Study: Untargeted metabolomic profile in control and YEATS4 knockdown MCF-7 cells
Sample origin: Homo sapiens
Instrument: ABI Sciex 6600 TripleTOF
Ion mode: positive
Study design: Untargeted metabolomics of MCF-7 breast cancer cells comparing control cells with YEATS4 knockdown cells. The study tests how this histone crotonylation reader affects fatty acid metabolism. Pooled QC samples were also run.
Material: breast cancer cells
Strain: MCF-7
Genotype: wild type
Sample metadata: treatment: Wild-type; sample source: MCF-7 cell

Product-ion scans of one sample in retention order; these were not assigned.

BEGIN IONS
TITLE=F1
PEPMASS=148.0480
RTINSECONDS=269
42.0359 10
43.0183 26
44.9815 10
46.0300 10
46.9951 16
56.0512 16
60.0456 21
70.0289 26
74.0071 100
88.0407 48
END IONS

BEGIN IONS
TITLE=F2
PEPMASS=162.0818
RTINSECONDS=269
41.0387 6
56.0501 39
70.0653 1
71.0534 2
74.0071 1
84.0454 100
85.0327 2
99.0473 2
102.0559 1
116.0709 5
END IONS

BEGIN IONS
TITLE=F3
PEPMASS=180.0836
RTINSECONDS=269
43.0552 5
45.0343 5
56.0501 10
56.9650 92
84.0467 19
96.0561 100
110.0714 10
138.0675 10
165.0860 10
180.0871 10
END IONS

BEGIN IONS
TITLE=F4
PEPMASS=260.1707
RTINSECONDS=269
54.9862 2
56.9639 2
83.0614 7
84.0467 7
86.0973 7
98.9773 100
101.0744 2
116.9887 2
130.0512 8
132.1075 2
END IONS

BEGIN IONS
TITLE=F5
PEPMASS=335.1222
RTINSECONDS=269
91.0582 18
98.9773 55
114.0418 18
128.0556 71
160.0439 39
176.0738 79
186.0271 18
204.0455 59
243.1042 23
289.1140 100
END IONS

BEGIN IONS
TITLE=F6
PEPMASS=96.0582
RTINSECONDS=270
42.0368 100
43.0294 43
43.9143 43
47.9032 43
54.0358 43
57.8980 43
62.0550 43
67.9129 43
70.8829 50
96.0602 50
END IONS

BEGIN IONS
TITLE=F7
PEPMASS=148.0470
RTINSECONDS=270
43.0220 11
44.0476 6
45.0352 17
46.9951 29
56.0522 11
60.0815 17
70.0277 23
74.0059 100
88.0447 17
102.0588 11
END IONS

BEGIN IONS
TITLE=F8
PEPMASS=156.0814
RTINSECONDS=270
56.0533 23
56.9639 57
58.0671 23
70.9610 23
72.9350 34
81.0450 23
83.0589 90
85.0767 23
93.0470 57
110.0729 100
END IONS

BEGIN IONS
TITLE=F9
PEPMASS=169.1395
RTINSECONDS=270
55.9828 5
57.0733 9
68.0519 5
78.0357 9
79.0546 9
96.0478 36
98.0484 14
109.0843 9
134.0627 100
152.0757 14
END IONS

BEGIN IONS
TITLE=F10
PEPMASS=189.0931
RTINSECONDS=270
44.0513 46
70.0665 46
72.0818 46
84.0828 46
86.0973 100
90.0592 31
98.9815 31
106.9663 88
119.0713 61
134.0644 31
END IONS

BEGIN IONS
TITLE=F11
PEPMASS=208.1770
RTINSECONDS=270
59.0532 6
84.9977 18
113.0057 12
123.0685 23
124.0401 12
126.0248 12
178.1329 12
192.1413 23
193.1517 38
208.1756 100
END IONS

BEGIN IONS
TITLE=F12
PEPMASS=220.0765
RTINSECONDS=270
56.9661 60
72.0472 60
85.0314 80
86.0335 60
89.0378 60
90.0579 60
98.9787 100
99.9796 60
124.0792 100
157.0815 100
END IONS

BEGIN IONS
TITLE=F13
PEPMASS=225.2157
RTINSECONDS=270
70.0700 7
83.0012 100
84.9977 7
96.0850 10
98.9773 7
101.0108 65
101.9523 17
111.0067 50
124.0276 46
142.0374 10
END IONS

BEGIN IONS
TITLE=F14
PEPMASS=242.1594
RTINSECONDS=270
54.9894 4
56.9661 4
71.9506 2
83.0012 8
84.0815 2
86.1026 2
98.9773 100
99.9796 18
111.0141 4
141.0409 20
END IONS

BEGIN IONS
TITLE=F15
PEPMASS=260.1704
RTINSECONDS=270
54.9883 3
56.0501 2
83.0602 15
84.0467 15
86.0986 17
98.9773 100
101.0730 3
116.9872 2
130.0544 2
132.1026 7
END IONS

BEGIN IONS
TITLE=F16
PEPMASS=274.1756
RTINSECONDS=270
71.0498 79
82.9987 21
84.0480 14
85.0288 29
86.0999 40
98.9773 100
124.0558 21
168.0935 21
197.0660 21
214.0995 29
END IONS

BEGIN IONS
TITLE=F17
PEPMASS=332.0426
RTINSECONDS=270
67.9106 20
82.9014 20
86.0960 20
98.9773 40
118.0857 20
123.0638 40
132.1107 40
168.0935 40
171.0582 40
218.9530 100
END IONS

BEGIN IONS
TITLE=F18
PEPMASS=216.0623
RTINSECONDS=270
43.0055 13
70.0678 100
71.0736 64
86.1027 26
98.9761 51
99.9825 13
113.0043 26
114.9518 26
124.9938 13
128.0446 13
END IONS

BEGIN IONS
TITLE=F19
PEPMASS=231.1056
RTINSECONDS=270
43.0239 14
56.0534 14
56.9672 21
71.0725 14
84.0469 100
85.0315 28
98.9775 74
99.9811 14
102.0546 14
130.0546 96
END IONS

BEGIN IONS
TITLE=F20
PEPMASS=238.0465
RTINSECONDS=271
56.0523 33
56.9683 33
59.0490 33
74.0266 67
98.9803 67
110.0612 67
126.0582 67
156.0355 67
174.0825 100
211.8765 67
END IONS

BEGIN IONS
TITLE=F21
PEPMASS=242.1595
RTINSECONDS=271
43.0433 2
54.9884 3
56.0544 3
82.9988 3
84.0829 3
98.9775 100
99.9811 17
101.1085 3
111.0054 3
141.0428 7
END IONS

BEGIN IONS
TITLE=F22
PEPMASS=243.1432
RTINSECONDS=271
71.0499 7
83.0026 7
83.9979 7
84.9615 7
98.9761 100
99.9825 21
100.9757 36
102.9710 14
141.0361 14
142.0443 21
END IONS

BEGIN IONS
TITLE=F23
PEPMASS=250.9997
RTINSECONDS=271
59.0512 25
61.9798 25
71.9519 50
87.1189 25
92.1290 25
98.9761 25
115.9484 25
121.0255 25
196.9735 100
223.9853 100
END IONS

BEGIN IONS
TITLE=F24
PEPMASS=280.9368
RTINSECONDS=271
76.0670 12
98.9803 47
102.9724 12
103.9158 12
136.0637 12
150.0308 24
152.0620 24
156.9708 24
194.9315 24
198.9826 100
END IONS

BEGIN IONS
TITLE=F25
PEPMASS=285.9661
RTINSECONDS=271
56.9662 34
67.9848 34
98.9803 34
112.9237 51
119.0776 34
140.9193 34
154.9367 100
172.9495 51
184.9497 51
204.0378 51
END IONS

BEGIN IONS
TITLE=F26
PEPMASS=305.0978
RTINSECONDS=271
56.9672 15
62.0108 15
67.9837 59
98.9817 30
147.0216 30
160.0441 30
176.0498 45
186.0331 30
188.0088 30
204.0378 100
END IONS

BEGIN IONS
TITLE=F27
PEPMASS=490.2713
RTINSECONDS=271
72.0795 100
143.0813 50
147.0812 50
168.0555 50
230.0731 50
231.0974 50
249.1167 50
286.1471 50
328.0418 100
330.1758 100
END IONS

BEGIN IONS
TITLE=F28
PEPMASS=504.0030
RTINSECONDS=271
98.0541 25
123.0094 25
132.1077 25
133.1030 25
134.0825 25
139.8785 25
241.0055 25
304.9193 50
346.0127 100
362.0334 75
END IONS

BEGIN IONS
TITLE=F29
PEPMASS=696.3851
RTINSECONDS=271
162.8745 33
298.8102 33
377.1546 33
422.2463 67
508.2533 67
526.2830 67
593.3550 67
603.3312 67
621.3625 67
696.3874 100
END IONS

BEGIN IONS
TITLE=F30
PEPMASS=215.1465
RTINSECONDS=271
41.0360 1
55.0603 1
70.0666 100
71.9579 2
98.9789 15
100.0795 3
112.9252 5
132.9603 2
154.9384 13
196.9558 2
END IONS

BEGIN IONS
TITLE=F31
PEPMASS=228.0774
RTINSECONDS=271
70.0666 60
98.9775 26
138.0462 13
145.9279 13
154.9402 13
166.0737 13
182.0712 13
184.0525 19
186.0273 19
228.0737 100
END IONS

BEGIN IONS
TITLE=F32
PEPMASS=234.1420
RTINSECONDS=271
45.0343 26
57.0341 19
83.0500 13
84.0456 13
97.0505 13
98.9775 26
101.0618 19
111.0483 100
123.0593 26
155.0767 19
END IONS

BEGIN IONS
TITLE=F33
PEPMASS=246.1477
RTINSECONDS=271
56.9651 67
58.9832 33
85.0354 100
86.0988 100
98.9789 67
102.9682 67
105.9500 67
113.0043 67
123.1185 67
155.0679 67
END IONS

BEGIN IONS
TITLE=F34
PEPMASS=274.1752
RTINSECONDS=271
71.0511 100
83.0026 31
85.0315 31
86.0962 41
98.9761 78
111.0039 21
156.0442 21
168.0901 31
214.0978 31
215.1066 21
END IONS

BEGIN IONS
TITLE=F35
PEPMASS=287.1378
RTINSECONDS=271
56.9672 67
77.0051 33
80.9464 33
82.0006 33
86.0988 67
98.9775 33
100.0753 33
188.0127 67
204.0378 67
214.9685 100
END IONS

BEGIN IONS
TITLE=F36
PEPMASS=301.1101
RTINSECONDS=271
56.9662 24
81.0451 12
86.0962 12
98.9747 24
123.0577 100
130.9376 12
153.0254 18
170.0527 85
214.9561 12
240.9924 18
END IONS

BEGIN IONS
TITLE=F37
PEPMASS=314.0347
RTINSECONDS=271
43.0627 25
56.9662 25
98.9789 50
183.0491 75
184.0773 75
196.9518 50
200.9780 75
213.1365 50
214.9603 100
218.9700 50
END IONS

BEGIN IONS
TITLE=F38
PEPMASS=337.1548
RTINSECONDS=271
102.9553 14
130.0546 28
137.0688 14
141.9857 14
154.0894 56
172.0156 14
182.0864 100
188.0050 42
204.0378 28
206.0502 28
END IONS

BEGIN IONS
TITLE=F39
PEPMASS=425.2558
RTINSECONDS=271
70.0690 60
72.0843 40
132.1061 40
140.9977 20
166.0882 20
169.1394 20
183.1461 20
197.1353 20
213.1242 100
384.1492 40
END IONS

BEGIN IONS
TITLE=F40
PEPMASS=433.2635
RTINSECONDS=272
86.1001 75
112.9207 25
129.1075 25
147.1170 50
155.0854 25
244.0301 100
256.9678 50
286.0425 75
332.0477 50
433.2592 50
END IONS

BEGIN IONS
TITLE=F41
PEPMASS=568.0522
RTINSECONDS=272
86.0988 20
184.0811 20
328.0546 20
332.0400 20
345.9474 20
349.9924 20
410.0536 100
446.0331 40
486.0504 100
508.1709 40
END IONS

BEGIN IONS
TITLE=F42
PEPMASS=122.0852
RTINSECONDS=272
40.9838 43
43.0092 43
44.0635 43
50.9741 43
53.0405 43
56.0513 50
57.0373 100
73.9372 50
83.9644 50
106.0657 50
END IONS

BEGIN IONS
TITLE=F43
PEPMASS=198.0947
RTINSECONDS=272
54.9863 6
56.9662 1
71.9555 3
96.0576 72
96.9979 1
98.9789 100
110.0730 7
120.0642 1
138.0694 59
156.0794 2
END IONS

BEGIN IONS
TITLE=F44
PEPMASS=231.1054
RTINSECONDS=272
41.0414 4
43.0212 4
54.9874 9
56.9672 9
84.0443 49
96.0604 9
98.9789 100
99.9811 13
130.0578 22
138.0743 13
END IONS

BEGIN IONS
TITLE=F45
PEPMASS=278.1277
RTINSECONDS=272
47.0714 25
56.0513 50
61.0122 25
84.0481 75
98.9761 100
104.0620 75
130.0514 75
147.0829 75
158.9845 50
197.0150 50
END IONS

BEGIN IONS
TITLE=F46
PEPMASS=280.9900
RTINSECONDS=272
87.0468 25
98.9761 50
100.9743 25
104.0563 25
108.0667 25
149.0307 50
151.0344 50
152.0603 75
152.9246 50
198.9826 100
END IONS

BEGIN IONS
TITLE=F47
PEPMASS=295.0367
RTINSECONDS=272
45.0466 100
78.9610 25
83.0577 25
98.0638 25
98.9747 25
107.0653 25
180.9636 25
188.0088 25
191.1066 25
208.9634 25
END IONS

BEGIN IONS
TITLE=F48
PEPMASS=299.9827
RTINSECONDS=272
70.0654 65
98.9761 44
154.9420 26
170.0545 44
172.9514 26
196.9459 61
198.9905 18
214.9603 100
240.9924 26
258.9858 18
END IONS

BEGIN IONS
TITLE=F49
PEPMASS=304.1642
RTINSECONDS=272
44.0029 25
48.9448 25
56.0839 25
74.0641 25
79.0534 25
91.0570 25
113.0611 50
130.9328 100
154.9350 75
214.9582 50
END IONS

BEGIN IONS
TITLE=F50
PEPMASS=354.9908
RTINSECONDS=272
98.9789 67
101.9581 33
130.0466 67
137.0737 33
172.9477 67
200.9760 100
210.9876 67
214.9644 67
269.9695 67
314.0695 67
END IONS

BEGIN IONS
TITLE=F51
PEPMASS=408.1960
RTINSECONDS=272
45.0447 100
62.0673 50
71.9090 50
96.9938 50
116.0726 100
130.0818 50
149.0186 50
214.9644 100
236.1000 100
253.1232 100
END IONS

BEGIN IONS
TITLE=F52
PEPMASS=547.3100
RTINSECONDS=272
118.0645 20
155.0854 20
211.0591 20
212.1201 20
283.1832 100
311.1920 40
354.2330 60
382.2262 80
465.1613 60
547.3099 40
END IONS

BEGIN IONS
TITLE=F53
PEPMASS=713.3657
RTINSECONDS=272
310.1516 17
328.1793 17
340.9286 17
346.1670 17
368.1936 25
411.2013 17
429.2202 62
447.2241 17
530.2723 100
677.3420 42
END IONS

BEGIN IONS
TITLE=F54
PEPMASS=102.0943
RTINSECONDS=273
41.0404 75
42.0386 50
43.0183 75
44.9796 25
46.9980 100
58.0692 50
59.0748 50
60.9583 25
68.0496 25
74.0119 50
END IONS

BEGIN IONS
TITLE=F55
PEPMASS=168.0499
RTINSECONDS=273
43.0294 43
44.0541 29
45.0371 29
59.0500 100
69.0491 72
84.9976 58
94.0706 29
120.0839 92
122.0943 43
126.0311 72
END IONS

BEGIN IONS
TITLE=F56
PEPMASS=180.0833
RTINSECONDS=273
45.0342 26
55.0540 26
56.9682 100
64.0198 13
69.0351 13
90.9388 13
96.0588 26
109.0269 13
112.1541 13
113.9877 13
END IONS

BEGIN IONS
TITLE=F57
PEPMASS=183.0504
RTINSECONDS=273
44.0513 19
56.9660 19
71.9553 13
73.0418 32
98.9745 19
100.9755 100
108.0124 32
108.9961 42
126.0279 32
136.0077 19
END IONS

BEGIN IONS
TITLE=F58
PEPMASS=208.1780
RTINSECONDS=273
55.9912 5
56.9639 5
59.0500 5
85.0015 11
109.0005 11
113.0041 11
126.0263 22
178.1328 11
193.1516 44
208.1774 100
END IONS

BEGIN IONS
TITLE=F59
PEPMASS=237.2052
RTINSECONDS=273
55.0540 11
56.9172 11
98.9787 21
107.0622 21
125.0768 54
128.0555 21
130.0719 21
146.0634 100
193.1516 21
208.1734 54
END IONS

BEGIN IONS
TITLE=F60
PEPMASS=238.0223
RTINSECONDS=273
56.9682 25
57.0711 25
59.0532 25
81.9953 25
87.0505 25
91.0528 25
95.0874 25
98.9759 25
125.0768 50
126.0579 100
END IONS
